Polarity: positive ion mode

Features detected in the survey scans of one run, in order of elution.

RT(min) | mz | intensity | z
64.74 | 695.2 | 2.5e5 | -
64.74 | 725.1 | 2.5e5 | 1
64.74 | 631.6 | 2.4e5 | -
64.74 | 794.9 | 2.1e5 | -
64.74 | 714.5 | 2.0e5 | -
64.74 | 706.9 | 1.9e5 | -
64.79 | 464.1 | 3.4e5 | -
64.79 | 550.0 | 2.9e5 | -
64.79 | 676.6 | 2.7e5 | -
64.79 | 683.4 | 2.5e5 | -
64.79 | 581.9 | 2.5e5 | -
64.79 | 446.1 | 2.4e5 | -
64.79 | 692.5 | 2.2e5 | -
64.79 | 736.1 | 1.8e5 | -
64.83 | 616.3 | 4.2e5 | -
64.83 | 767.8 | 3.7e5 | 1
64.83 | 641.0 | 3.2e5 | -
64.83 | 648.7 | 3.1e5 | -
64.83 | 575.2 | 2.6e5 | -
64.83 | 542.2 | 2.5e5 | -
64.83 | 671.6 | 2.2e5 | -
64.83 | 475.6 | 2.2e5 | -
64.83 | 538.2 | 2.2e5 | -
64.83 | 516.0 | 2.1e5 | -
64.83 | 712.4 | 2.1e5 | -
64.83 | 825.9 | 2.0e5 | -
64.83 | 643.9 | 2.0e5 | -
64.87 | 580.2 | 4.1e5 | -
64.87 | 582.5 | 3.2e5 | 1
64.87 | 663.8 | 2.9e5 | -
64.87 | 816.8 | 2.4e5 | -
64.87 | 678.4 | 2.3e5 | -
64.87 | 441.8 | 2.3e5 | -
64.87 | 696.5 | 2.3e5 | -
64.87 | 761.3 | 2.2e5 | -
64.87 | 489.2 | 2.2e5 | -
64.87 | 666.0 | 2.2e5 | -
64.87 | 633.9 | 2.1e5 | -
64.87 | 724.2 | 2.1e5 | -
64.87 | 675.8 | 2.1e5 | -
64.87 | 657.2 | 2.1e5 | -
64.91 | 688.8 | 3.9e5 | -
64.91 | 597.1 | 2.8e5 | -
64.91 | 644.3 | 2.8e5 | -
64.91 | 606.4 | 2.7e5 | -
64.91 | 547.1 | 2.6e5 | -
64.91 | 681.3 | 2.5e5 | -
64.91 | 530.9 | 2.4e5 | -
64.91 | 458.0 | 2.4e5 | -
64.91 | 534.5 | 2.1e5 | -
64.91 | 369.9 | 1.9e5 | -
64.96 | 637.4 | 3.9e5 | -
64.96 | 594.3 | 3.6e5 | 1
64.96 | 618.4 | 3.2e5 | -
64.96 | 627.7 | 2.7e5 | -
64.96 | 775.3 | 2.6e5 | -
64.96 | 603.2 | 2.4e5 | -
64.96 | 541.0 | 2.4e5 | -
64.96 | 899.3 | 2.4e5 | -
64.96 | 844.9 | 2.2e5 | -
64.96 | 729.6 | 2.2e5 | -
64.96 | 760.2 | 2.1e5 | -
64.96 | 568.0 | 2.0e5 | -
64.96 | 732.3 | 2.0e5 | 1
64.96 | 693.8 | 2.0e5 | -
64.96 | 701.4 | 1.9e5 | -
64.96 | 568.9 | 1.9e5 | -
64.96 | 1015.5 | 1.9e5 | -
65.00 | 623.6 | 3.3e5 | -
65.00 | 639.8 | 3.0e5 | -
65.00 | 655.5 | 2.9e5 | -
65.00 | 670.7 | 2.1e5 | -
65.00 | 439.8 | 2.0e5 | -
65.00 | 564.6 | 1.9e5 | -
65.05 | 706.4 | 2.9e5 | -
65.05 | 552.5 | 2.7e5 | -
65.05 | 659.8 | 2.5e5 | -
65.05 | 490.0 | 2.3e5 | -
65.05 | 611.1 | 2.3e5 | -
65.05 | 687.8 | 2.2e5 | -
65.05 | 533.3 | 2.1e5 | -
65.05 | 454.4 | 2.0e5 | -
65.05 | 654.2 | 1.9e5 | -
65.05 | 782.2 | 1.8e5 | -
65.10 | 613.8 | 3.4e5 | -
65.10 | 579.7 | 3.1e5 | -
65.10 | 575.5 | 2.6e5 | -
65.10 | 513.2 | 2.6e5 | -
65.10 | 650.6 | 2.2e5 | -
65.10 | 628.7 | 2.2e5 | -
65.10 | 503.5 | 2.2e5 | -
65.10 | 566.0 | 2.1e5 | -
65.10 | 520.4 | 2.1e5 | -
65.15 | 616.9 | 3.9e5 | -
65.15 | 656.2 | 3.4e5 | -
65.15 | 630.8 | 3.1e5 | -
65.15 | 700.3 | 2.5e5 | -
65.15 | 465.1 | 2.4e5 | -
65.15 | 694.6 | 2.3e5 | -
65.15 | 696.1 | 2.2e5 | -
